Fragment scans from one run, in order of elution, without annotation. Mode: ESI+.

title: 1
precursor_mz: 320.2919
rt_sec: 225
Mass      Height
88.1093   0.028
125.0613  0.027
172.9393  0.024
216.9303  0.021
221.1204  0.022
241.9942  0.017
243.1372  0.017
285.1694  0.057
285.2472  0.049
303.1568  0.106
303.2039  0.025
303.2236  0.025
303.2523  0.025
320.2937  1.000

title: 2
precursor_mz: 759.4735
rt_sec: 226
Mass      Height
184.0708  0.062
219.1739  0.292
266.9758  0.117
468.2060  0.053
468.2260  0.046
482.2779  0.053
483.2758  0.066
483.2942  0.041
501.2862  0.055
524.2784  0.271
616.1705  0.035
686.3766  0.059
742.5301  0.064
759.4694  1.000

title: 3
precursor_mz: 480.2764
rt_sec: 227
Mass      Height
88.1133   0.275
89.1165   0.117
126.0209  0.055
167.0683  0.123
167.9908  0.067
319.2497  0.065
337.2537  0.105
355.2654  0.092
420.2434  0.071
427.3619  0.199
445.3689  0.493
462.2425  0.059
462.2690  0.188
480.2772  1.000

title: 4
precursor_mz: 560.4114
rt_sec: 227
Mass      Height
88.1071   0.019
104.1057  0.070
170.1234  0.040
170.1361  0.036
367.3544  0.053
413.2563  0.056
474.3144  0.045
474.3442  0.045
501.3304  1.000

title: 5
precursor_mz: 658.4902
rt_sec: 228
Mass      Height
133.0664  0.013
133.0848  0.011
177.0928  0.202
428.7987  0.015
459.2582  0.050
598.4127  0.018
616.1646  0.009
617.1857  0.592
618.1737  0.009
638.1487  0.023
638.1642  0.021
658.4915  1.000

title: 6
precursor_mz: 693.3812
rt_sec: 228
Mass      Height
59.0624   0.028
184.0728  0.006
301.1403  0.048
302.1443  0.068
303.1412  0.020
413.2656  0.100
414.2682  0.163
415.2749  0.164
616.1611  0.006
633.1667  0.020
633.2066  0.009
693.3726  1.000

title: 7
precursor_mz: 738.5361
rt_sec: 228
Mass      Height
88.1124   0.013
126.0226  0.045
184.0692  0.011
319.2476  0.021
337.2566  0.064
348.3289  0.024
355.2619  0.047
355.2932  0.022
462.2687  0.324
464.2838  0.013
480.2782  1.000
498.2903  0.464
676.7679  0.013
720.5045  0.029

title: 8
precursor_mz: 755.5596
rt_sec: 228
Mass      Height
126.0212  0.040
319.2406  0.019
337.2527  0.064
355.2630  0.059
462.2691  0.275
480.2792  1.000
498.2898  0.564
720.5278  0.026
738.5358  0.408
755.5614  0.516

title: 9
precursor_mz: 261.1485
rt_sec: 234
Mass      Height
59.0634   0.184
98.9736   1.000
98.9810   0.328
99.9805   0.650
140.0002  0.354
141.0098  0.213
149.0212  0.219
159.0327  0.378
159.9877  0.076
160.0020  0.076
226.1657  0.270
242.9473  0.467

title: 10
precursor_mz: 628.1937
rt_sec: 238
Mass      Height
207.0319  0.052
223.0631  0.241
266.9987  0.150
281.0511  0.162
297.0811  0.076
341.0171  0.160
355.0695  0.854
371.1012  1.000
429.0898  0.142
445.1188  0.289
593.1540  0.081
611.1676  0.068
611.3242  0.048
628.1942  0.944

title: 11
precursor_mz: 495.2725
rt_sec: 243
Mass      Height
104.9965  0.012
127.0779  0.012
139.0837  0.011
171.0146  0.012
301.1357  0.034
377.1130  0.012
413.2652  1.000
445.3689  0.037
477.3975  0.347
495.2737  0.122

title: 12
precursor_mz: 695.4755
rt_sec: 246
Mass      Height
184.0704  0.021
219.1734  0.245
242.1134  0.013
407.2489  0.010
460.2851  0.012
579.5221  0.027
579.5478  0.014
580.5385  1.000
617.1697  0.016
617.2042  0.031
622.3833  0.016
636.1769  0.011
678.4431  0.156
695.4782  0.351

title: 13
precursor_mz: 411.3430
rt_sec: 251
Mass      Height
88.1128   0.189
149.0218  0.068
150.0277  0.113
151.0287  0.110
152.0310  0.040
168.0365  0.030
281.1643  0.021
301.1498  0.045
324.3177  0.036
351.2632  0.019
367.0032  0.025
394.2932  0.235
394.3235  0.025
411.3450  1.000

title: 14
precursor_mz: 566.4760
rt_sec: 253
Mass      Height
88.1126   0.237
135.1150  0.018
147.1187  0.015
175.1467  0.020
203.1749  0.014
369.3524  0.452
419.3516  0.020
478.3244  0.016
479.3835  0.036
504.8623  0.018
549.3258  0.023
549.4412  0.015
549.5292  0.015
566.4756  1.000

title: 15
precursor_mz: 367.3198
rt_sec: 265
Mass      Height
88.0745   0.026
88.1129   0.942
89.1158   0.354
201.0451  0.014
279.0912  0.011
280.1036  0.037
301.1367  0.046
322.3074  0.065
322.3268  0.012
322.9529  0.010
367.3188  1.000

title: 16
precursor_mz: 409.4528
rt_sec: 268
Mass      Height
71.0861   0.013
113.1316  0.017
149.0229  0.456
150.0262  0.208
167.0332  0.064
168.0371  0.031
241.2624  0.011
261.1459  0.010
262.1511  0.015
279.1614  0.028
280.1633  0.054
391.2839  0.010
392.2868  0.468
409.4521  1.000

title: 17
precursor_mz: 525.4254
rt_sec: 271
Mass      Height
59.0627   0.855
104.1077  0.204
184.0731  0.833
185.0773  0.264
342.3106  0.247
381.3446  0.417
430.3867  0.485
479.3779  0.380
484.3471  0.279
490.3800  0.266
490.4078  0.436
507.3738  1.000
508.2975  0.264
508.3197  0.241

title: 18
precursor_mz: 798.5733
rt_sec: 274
Mass      Height
113.1334  0.008
149.0232  0.067
167.0332  0.024
184.0719  0.141
261.1495  0.016
279.1593  0.034
391.2848  0.477
408.3117  0.023
780.5552  0.548
798.5640  1.000

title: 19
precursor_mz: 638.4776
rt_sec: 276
Mass      Height
301.1414  0.161
321.0279  0.013
360.3226  0.013
377.0900  0.031
621.3107  1.000
638.4839  0.029

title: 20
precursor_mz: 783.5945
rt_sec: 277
Mass      Height
126.0197  0.046
184.0736  0.056
337.2537  0.058
393.2981  0.097
413.2722  0.050
462.2656  0.167
462.2824  0.050
464.2787  0.241
480.2807  1.000
498.2919  0.696
748.5443  0.036
766.5203  0.044
766.5709  0.475
783.5837  0.875

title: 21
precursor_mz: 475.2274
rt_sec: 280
Mass      Height
147.0213  0.055
148.0228  0.030
148.1197  0.020
149.0246  0.024
165.0315  0.021
229.0035  0.019
230.0043  0.017
307.0345  0.026
362.1009  0.036
363.1002  0.062
417.1532  0.024
418.1624  0.289
419.1648  1.000
475.2285  0.659

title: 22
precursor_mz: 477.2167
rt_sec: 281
Mass      Height
147.1155  0.027
159.0807  0.029
193.0416  0.026
213.1652  0.041
215.1435  0.124
223.0520  0.184
243.1737  0.049
271.2063  0.221
279.1154  0.334
305.0353  0.170
335.1784  0.608
361.0975  0.461
417.1599  1.000
477.2151  0.093

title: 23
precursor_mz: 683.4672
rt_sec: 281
Mass      Height
59.0627   0.042
454.1223  0.019
455.1262  0.023
509.2013  0.019
510.1906  0.081
511.1974  0.105
566.2528  0.042
567.2601  0.119
621.3073  0.018
622.3157  0.097
623.3172  0.632
624.3142  0.019
643.2913  0.081
683.4645  1.000

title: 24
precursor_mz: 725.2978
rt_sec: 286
Mass      Height
102.1284  0.018
622.3170  0.027
623.3156  0.044
624.3197  0.103
643.2930  1.000
684.2413  0.047
725.2956  0.591

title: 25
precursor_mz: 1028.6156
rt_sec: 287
Mass      Height
391.2841  0.027
509.1834  0.033
565.2468  0.064
621.3108  1.000
638.3371  0.381
1028.6125 0.150

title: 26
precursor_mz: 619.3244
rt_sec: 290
Mass      Height
321.1606  0.183
337.1390  0.125
557.0758  0.080
559.1815  0.321
560.1623  0.803
602.3557  1.000
602.5047  0.250

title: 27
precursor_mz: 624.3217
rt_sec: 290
Mass      Height
223.0495  0.014
224.0511  0.013
272.2066  0.018
273.2093  0.017
280.1180  0.017
337.1784  0.012
455.1227  0.027
456.1256  0.015
510.2056  0.012
511.1951  0.083
512.1927  0.115
567.2525  0.024
568.2552  0.111
624.3191  1.000

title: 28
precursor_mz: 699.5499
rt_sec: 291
Mass      Height
184.0725  0.244
522.1451  0.013
579.5369  0.012
595.1756  0.021
601.5148  0.030
621.3073  0.031
621.3428  0.006
638.1662  0.009
639.1597  0.134
640.1736  0.007
657.1714  0.012
658.4990  0.007
681.5306  0.005
699.5398  1.000

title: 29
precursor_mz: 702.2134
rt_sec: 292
Mass      Height
184.0716  0.090
207.0318  0.021
223.0615  0.083
266.9945  0.050
281.0504  0.095
297.0813  0.067
341.0184  0.146
355.0695  0.382
371.1008  0.409
429.0892  0.273
445.1214  0.294
643.2962  0.216
667.1783  0.108
702.2168  1.000

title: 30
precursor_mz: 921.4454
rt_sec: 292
Mass      Height
301.1414  0.178
643.2927  1.000
921.4448  0.729

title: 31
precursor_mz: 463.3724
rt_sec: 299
Mass      Height
125.0592  0.043
167.0759  0.025
177.0889  0.027
179.0683  0.049
337.3470  0.024
342.0257  0.038
385.3537  0.044
403.3608  0.112
417.3897  0.038
427.3493  0.042
428.3606  0.023
430.0922  0.057
445.3713  0.162
463.3792  1.000

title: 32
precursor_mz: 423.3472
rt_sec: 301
Mass      Height
151.0741  0.079
165.0911  0.156
177.0906  0.131
191.1093  0.050
247.1711  0.049
265.1767  0.049
279.1951  0.086
293.2132  0.065
321.2514  0.056
373.3119  0.143
391.3121  0.062
391.3317  0.062
405.3426  0.161
423.3429  1.000

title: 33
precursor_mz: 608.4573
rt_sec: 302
Mass      Height
59.0626   0.010
88.1158   0.008
104.1045  0.011
149.0249  0.006
184.0728  0.166
205.0871  0.007
313.1404  0.041
330.1646  0.007
413.2601  0.012
590.4491  0.047
590.4677  0.048
591.4828  0.031
606.5137  0.019
608.4653  1.000

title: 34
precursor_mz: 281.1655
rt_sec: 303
Mass      Height
65.0427   0.013
93.0313   0.013
121.0297  0.033
122.0314  0.037
123.0357  0.028
149.0226  0.503
150.0264  0.790
151.0281  1.000
205.0848  0.027
206.0903  0.082
207.0916  0.166
239.1517  0.013
281.1675  0.188

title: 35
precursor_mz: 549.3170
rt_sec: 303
Mass      Height
204.9829  0.016
273.1124  0.009
317.1021  0.046
325.0610  0.021
377.1269  0.022
381.1218  0.038
381.1377  0.023
437.1888  0.181
437.2199  0.020
489.2505  0.145
490.2473  0.019
493.2499  0.198
532.2728  0.033
549.3128  1.000

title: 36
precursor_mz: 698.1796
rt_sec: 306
Mass      Height
493.4745  0.016
514.4601  0.033
515.4588  0.181
515.4814  0.056
521.1423  0.120
594.1713  0.202
638.1568  1.000
638.2899  0.015
638.4488  0.058
639.1649  0.015
639.4540  0.424
656.1740  0.141
657.3110  0.037
698.1760  0.640

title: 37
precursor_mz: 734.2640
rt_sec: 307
Mass      Height
184.0745  0.010
282.2770  0.019
283.2834  0.016
301.1414  0.015
455.3084  0.013
456.3159  0.034
616.1732  1.000
632.1641  0.024
638.1592  0.039
674.2291  0.199
676.5421  0.028
717.5236  0.036

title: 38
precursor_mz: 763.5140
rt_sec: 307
Mass      Height
143.1542  0.076
184.0716  0.039
301.1411  0.757
481.2290  0.022
485.3603  0.134
574.4984  0.026
616.1793  0.579
675.5527  0.020
676.5432  0.041
676.5736  0.024
681.5463  0.055
697.5206  0.056
703.2867  0.027
763.5220  1.000

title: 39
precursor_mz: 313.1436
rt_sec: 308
Mass      Height
59.0646   0.023
65.0362   0.024
65.0432   0.011
88.1182   0.013
91.0544   0.801
97.1052   0.020
121.0287  0.070
133.0968  0.031
149.0232  1.000
205.0870  0.298
207.0325  0.019
229.1592  0.020
239.0623  0.052
271.1637  0.055

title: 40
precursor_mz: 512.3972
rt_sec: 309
Mass      Height
88.1116   0.391
125.0595  0.252
327.2179  0.317
375.3362  0.267
379.3517  0.415
389.3517  0.247
407.3482  0.841
417.3323  0.333
435.3186  0.313
435.3492  1.000
449.3530  0.504
495.2367  0.223
495.3556  0.940
495.3773  0.765

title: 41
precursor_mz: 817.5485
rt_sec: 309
Mass      Height
163.1098  0.039
184.0726  0.014
219.1742  0.091
470.2266  0.031
526.2843  0.027
576.2740  0.122
632.3356  0.209
688.3969  0.528
713.4881  0.021
744.4612  0.173
757.5249  0.017
800.5157  0.058
800.5504  0.013
817.5544  1.000

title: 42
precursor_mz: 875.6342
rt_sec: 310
Mass      Height
413.2669  1.000
485.3475  0.031
485.3676  0.047
698.5231  0.034
771.4301  0.050
802.4093  0.052
802.4470  0.051
815.4543  0.047
816.4810  0.027
816.5264  0.027
817.5854  0.027
839.4823  0.027
858.4979  0.532
858.5828  0.030

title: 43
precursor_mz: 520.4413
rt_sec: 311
Mass      Height
88.1115   1.000
129.1050  0.050
130.1578  0.105
184.0739  0.110
377.0967  0.072
386.2871  0.109
414.2692  0.090
419.3521  0.060
443.2584  0.070
460.3900  0.237
502.3207  0.050
503.2248  0.140
503.2979  0.207
503.3301  0.083

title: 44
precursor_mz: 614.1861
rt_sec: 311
Mass      Height
335.1226  0.016
336.1262  0.014
369.3517  0.028
555.1703  0.111
555.3959  0.023
563.3224  0.016
563.3544  0.020
579.3727  0.017
596.4714  0.009
597.3835  0.015
597.4145  0.012
597.4645  0.018
612.2095  0.018
614.1824  1.000

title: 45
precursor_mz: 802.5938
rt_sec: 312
Mass      Height
184.0724  0.169
524.3649  0.005
591.5704  0.009
782.0569  0.005
784.5850  0.511
785.4680  0.008
785.5954  0.005
800.0197  0.011
802.5844  1.000

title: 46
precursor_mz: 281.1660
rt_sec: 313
Mass      Height
57.0740   0.013
65.0400   0.017
121.0289  0.033
122.0344  0.039
123.0325  0.027
127.0805  0.012
149.0221  0.670
150.0261  0.859
151.0274  1.000
205.0837  0.054
206.0883  0.123
207.0917  0.208
239.1567  0.012
281.1662  0.235

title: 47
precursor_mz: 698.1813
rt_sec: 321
Mass      Height
498.1670  0.010
521.1406  0.073
594.1692  0.125
638.1567  1.000
656.1656  0.084
681.3948  0.037
698.1780  0.572

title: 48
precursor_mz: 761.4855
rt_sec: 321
Mass      Height
179.1072  0.037
184.0737  0.065
219.1748  0.589
526.2862  0.025
576.2668  0.024
632.3376  0.201
664.4728  0.027
688.4000  0.290
702.5653  0.033
703.5652  0.285
723.5587  0.044
731.5381  0.022
744.4578  0.191
761.4854  1.000

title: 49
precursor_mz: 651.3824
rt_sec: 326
Mass      Height
88.1130   0.034
159.0813  0.083
163.1116  0.035
215.1346  0.031
231.0772  0.079
253.1256  0.066
261.1151  0.035
271.2052  0.045
309.1907  0.033
539.2411  0.056
539.2682  0.038
595.3015  0.061
595.3241  0.175
651.3828  1.000

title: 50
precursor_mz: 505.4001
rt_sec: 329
Mass      Height
59.0621   0.167
115.0927  0.021
165.0876  0.027
167.0692  0.074
179.0714  0.023
209.0817  0.045
403.3450  0.020
427.3495  0.050
427.3689  0.064
432.3594  0.031
445.3668  0.164
487.3686  0.031
487.3875  0.033
505.3950  1.000

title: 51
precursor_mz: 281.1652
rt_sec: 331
Mass      Height
121.0292  0.047
122.0337  0.023
123.0338  0.027
149.0224  0.543
150.0268  0.786
151.0281  1.000
205.0831  0.033
206.0890  0.071
207.0928  0.166
281.1640  0.268

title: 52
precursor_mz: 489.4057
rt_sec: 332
Mass      Height
59.0625   0.104
160.9887  0.011
165.0940  0.011
204.9753  0.012
317.1089  0.031
364.3574  0.022
373.3124  0.039
411.3629  0.018
429.3659  0.036
429.3797  0.080
429.3993  0.012
431.3459  0.036
431.3769  0.030
489.4063  1.000

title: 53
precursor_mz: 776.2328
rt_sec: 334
Mass      Height
184.0733  0.087
281.0519  0.097
297.0822  0.043
341.0183  0.087
355.0718  0.240
371.1016  0.306
429.0878  0.149
445.1174  0.162
503.1072  0.093
593.4532  0.320
717.4504  0.342
730.5406  0.049
741.1967  0.131
776.2326  1.000

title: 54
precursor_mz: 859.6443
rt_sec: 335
Mass      Height
301.1441  0.011
413.2662  1.000
469.3644  0.166
859.6315  0.614

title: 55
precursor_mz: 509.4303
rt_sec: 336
Mass      Height
59.0625   0.277
119.0271  0.054
151.0729  0.018
165.0904  0.025
265.1868  0.013
293.2126  0.022
301.1407  0.040
373.3069  0.027
391.2784  0.016
391.3195  0.017
409.3248  0.026
409.3442  0.014
451.3792  0.210
509.4312  1.000

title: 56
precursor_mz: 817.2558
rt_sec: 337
Mass      Height
179.1064  0.164
184.0725  0.207
219.1742  0.391
470.2296  0.093
564.3434  0.056
582.3597  0.042
632.3284  0.057
688.4071  0.058
730.5390  1.000
744.4641  0.071
782.5107  0.062
800.5212  0.315
805.5438  0.039
817.2598  0.511

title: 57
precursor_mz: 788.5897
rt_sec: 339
Mass      Height
184.0736  0.118
599.5020  0.026
728.2054  0.011
730.5373  1.000
788.5790  0.632

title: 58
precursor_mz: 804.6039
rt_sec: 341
Mass      Height
184.0735  1.000
219.1750  0.685
220.1782  0.740
221.1817  0.351
222.1836  0.065
621.4782  0.083
731.4675  0.041
745.4706  0.093
787.5375  0.345
801.9847  0.090

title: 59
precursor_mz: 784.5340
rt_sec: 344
Mass      Height
184.0733  0.090
185.0794  0.021
186.0780  0.019
219.1742  1.000
313.2680  0.015
599.5003  0.272
725.4656  0.019
728.4611  0.036
782.0279  0.017

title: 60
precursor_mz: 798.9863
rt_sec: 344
Mass      Height
149.0243  0.177
167.0363  0.090
184.0769  0.486
261.1523  0.071
279.1657  0.058
391.2823  1.000
392.2852  0.164
408.3139  0.053
614.5293  0.097
615.4592  0.087
739.4726  0.071
740.5142  0.309
778.5262  0.097
779.5248  0.073

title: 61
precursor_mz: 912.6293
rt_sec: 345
Mass      Height
184.0726  0.081
854.5676  1.000
912.6215  0.275

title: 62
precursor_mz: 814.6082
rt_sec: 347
Mass      Height
184.0732  0.111
631.4708  0.043
755.4612  0.050
756.5538  1.000

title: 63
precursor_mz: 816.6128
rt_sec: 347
Mass      Height
184.0728  0.120
185.0759  0.026
633.4714  0.027
669.4839  0.012
756.5575  0.014
757.4685  0.030
757.5558  0.134
758.5613  1.000
778.5358  0.049
779.5357  0.062
780.5508  0.104
781.5474  0.014
793.4709  0.018
802.5381  0.067

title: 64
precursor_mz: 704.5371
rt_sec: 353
Mass      Height
86.0980   0.035
104.1078  0.013
124.9999  0.081
166.0625  0.015
184.0728  1.000
184.9624  0.029
185.0754  0.504
503.5007  0.017
627.4932  0.018
686.5679  0.215
702.3323  0.102

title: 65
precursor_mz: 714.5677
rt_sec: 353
Mass      Height
184.0721  0.394
502.5026  0.011
542.4897  0.184
543.4896  0.014
543.5140  0.012
573.4839  0.110
602.3171  0.018
666.4850  0.329
667.4802  0.024
697.4763  0.015
703.5734  1.000
704.5754  0.121

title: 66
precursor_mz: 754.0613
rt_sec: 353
Mass      Height
184.0727  0.400
502.3192  0.021
542.4918  0.112
599.5083  0.026
621.4833  0.102
666.4794  0.225
667.4811  0.037
703.5736  0.742
704.5761  0.109
725.5521  1.000
726.5594  0.196
745.4722  0.106
746.4753  0.025
754.0619  0.216

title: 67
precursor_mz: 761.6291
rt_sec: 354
Mass      Height
184.0733  0.244
703.5741  1.000

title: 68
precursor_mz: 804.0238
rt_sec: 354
Mass      Height
146.9811  0.064
184.0728  0.664
185.0769  0.030
465.2435  0.024
599.4983  0.142
621.4849  0.817
703.5759  0.027
745.4779  1.000
782.5701  0.296
783.5726  0.455
784.5754  0.194
785.5802  0.019
786.5896  0.018
801.9711  0.035

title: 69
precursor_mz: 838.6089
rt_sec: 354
Mass      Height
184.0731  0.111
578.5261  0.022
653.5372  0.011
778.4975  0.011
780.5525  1.000
806.5663  0.023
838.6034  0.416

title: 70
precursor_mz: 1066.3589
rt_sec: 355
Mass      Height
184.0730  0.204
666.4752  0.044
666.5097  0.025
703.5734  1.000
704.5751  0.743
705.5977  0.060
725.5519  0.510
725.5788  0.209
726.5626  0.509
782.5797  0.147
804.5330  0.061
804.5659  0.091
805.5272  0.037
828.5629  0.074

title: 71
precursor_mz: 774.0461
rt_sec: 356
Mass      Height
184.0736  0.337
621.4894  0.091
682.4406  0.064
707.4385  0.058
707.4617  0.062
707.4857  0.095
744.5534  0.795
745.4829  0.063
745.5102  0.060
745.5560  0.089
746.5503  0.053
766.5382  0.837
767.5464  0.066
774.0425  1.000

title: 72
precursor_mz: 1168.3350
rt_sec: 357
Mass      Height
725.5557  0.373
726.5529  0.150
726.5970  0.048
766.5469  0.048
778.5330  0.094
783.5591  0.043
804.5469  0.174
804.5765  0.072
805.5462  0.059
805.5746  0.060
828.5359  0.035
828.5620  0.090
829.5385  0.059
1168.3370 1.000

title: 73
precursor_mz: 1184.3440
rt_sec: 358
Mass      Height
745.4907  0.065
756.5415  0.052
778.5333  0.097
779.5414  0.092
780.5529  0.057
782.5703  0.545
783.5746  0.166
804.5453  1.000
805.5609  0.248
806.5644  0.142
807.5652  0.107
828.5507  0.068
829.5645  0.052
1184.3273 0.734

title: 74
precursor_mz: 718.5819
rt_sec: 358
Mass      Height
184.0726  0.063
264.2739  0.027
265.2624  0.015
282.2832  0.042
300.2901  0.034
318.2993  0.018
520.5098  0.064
538.5176  0.439
556.5313  0.989
577.5299  0.013
616.1770  0.086
617.1735  0.032
700.5632  0.076
718.5764  1.000

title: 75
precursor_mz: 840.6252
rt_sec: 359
Mass      Height
184.0726  0.103
657.4858  0.012
781.4795  0.013
782.5685  1.000
840.6145  0.335

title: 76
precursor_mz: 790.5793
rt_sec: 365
Mass      Height
184.0723  0.168
369.3506  0.603
386.3742  0.012
404.3900  0.249
649.5140  0.029
732.5526  1.000
790.5770  0.898

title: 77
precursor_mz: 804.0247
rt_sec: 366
Mass      Height
184.0726  1.000
220.1833  0.077
413.2690  0.165
414.2679  0.096
621.4648  0.103
745.4802  0.303
780.5401  0.074
782.5513  0.097
782.5839  0.202
783.5627  0.153
783.5746  0.240
783.6054  0.091
784.5635  0.165
784.5943  0.062

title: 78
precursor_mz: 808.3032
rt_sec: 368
Mass      Height
86.0974   0.034
124.9994  0.080
184.0725  1.000
185.0751  0.442
186.0768  0.220
497.3423  0.021
805.9991  0.124

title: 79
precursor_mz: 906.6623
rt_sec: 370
Mass      Height
184.0729  0.061
341.3007  0.028
342.3105  0.034
480.3405  0.011
627.5359  0.163
628.5373  0.287
629.5428  1.000
787.4533  0.015
806.5652  0.924
807.5698  0.066
808.5792  0.031
862.5410  0.025
889.5745  0.254
906.6585  0.271

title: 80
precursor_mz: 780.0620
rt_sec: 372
Mass      Height
146.9812  0.047
184.0734  0.506
185.0763  0.061
575.5047  0.098
597.4837  0.466
639.5367  0.055
721.4716  0.718
758.5678  0.721
759.5740  1.000
760.5739  0.526

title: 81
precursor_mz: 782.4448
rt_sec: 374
Mass      Height
86.0978   0.050
125.0003  0.112
166.0632  0.023
184.0730  1.000
184.8573  0.101
184.9657  0.059
185.0659  0.088
185.1689  0.067
478.3289  0.034
496.3407  0.112
526.3300  0.045
599.4984  0.028
780.0762  0.305

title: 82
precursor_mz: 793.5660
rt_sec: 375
Mass      Height
184.0731  1.000
185.0767  0.105
604.5364  0.222
621.4904  0.091
624.5082  0.096
745.4738  0.093
758.5632  0.037
782.5693  0.657
783.5740  0.164
785.5842  0.031

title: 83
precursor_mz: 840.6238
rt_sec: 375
Mass      Height
184.0728  0.102
782.5662  1.000
840.6154  0.254

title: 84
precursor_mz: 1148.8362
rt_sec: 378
Mass      Height
184.0722  0.083
597.4836  0.033
598.4846  0.012
721.4771  0.072
722.4805  0.036
758.5685  0.930
759.5704  0.408
760.5753  0.034
780.5507  1.000
781.5529  0.587
782.5649  0.149
1148.8395 0.335

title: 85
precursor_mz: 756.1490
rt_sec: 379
Mass      Height
124.9990  0.028
184.0734  1.000
185.0791  0.075
615.5250  0.039
615.5513  0.062
754.1455  0.046

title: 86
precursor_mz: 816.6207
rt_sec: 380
Mass      Height
184.0738  0.130
675.5377  0.010
758.5710  1.000
808.5853  0.173
816.6182  0.320

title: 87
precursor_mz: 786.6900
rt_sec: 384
Mass      Height
124.9994  0.051
184.0725  1.000
185.0755  0.554
186.0770  0.276
784.0812  0.152

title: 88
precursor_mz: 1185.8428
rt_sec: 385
Mass      Height
748.5089  0.073
780.5499  0.300
781.5496  0.126
782.5701  0.127
784.5578  0.160
784.6053  0.100
785.5618  0.077
785.5925  0.085
804.5724  0.097
806.5684  0.768
807.5715  0.396
808.5652  0.094
809.5854  0.079
1185.8430 1.000

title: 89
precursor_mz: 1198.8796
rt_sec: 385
Mass      Height
184.0733  0.041
623.4931  0.038
747.5047  0.065
748.4960  0.040
759.5648  0.032
784.5842  0.265
785.5878  0.065
806.5626  1.000
807.5770  0.394
808.5807  0.189
820.5956  0.049
830.5547  0.055
830.5883  0.045
832.5648  0.044

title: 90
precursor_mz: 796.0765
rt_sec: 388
Mass      Height
124.9992  0.016
184.0729  1.000
185.0761  0.014
510.3555  0.010
601.5224  0.011
623.5015  0.052
624.5071  0.039
747.4942  0.065
748.4959  0.050
784.5839  0.492
785.5863  0.473
786.5962  0.034
794.0364  0.038
796.0762  0.115

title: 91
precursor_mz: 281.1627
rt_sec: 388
Mass      Height
57.0727   0.014
94.0374   0.011
121.0299  0.025
122.0317  0.049
123.0325  0.035
149.0228  0.529
150.0253  0.775
150.0510  0.022
151.0282  1.000
203.0572  0.013
205.0896  0.030
206.0866  0.054
207.0896  0.168
281.1637  0.148

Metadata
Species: Mus musculus
Material: plasma
Strain: C57BL/6
Treatment: high-fat diet
Time: 16 weeks of age
Title: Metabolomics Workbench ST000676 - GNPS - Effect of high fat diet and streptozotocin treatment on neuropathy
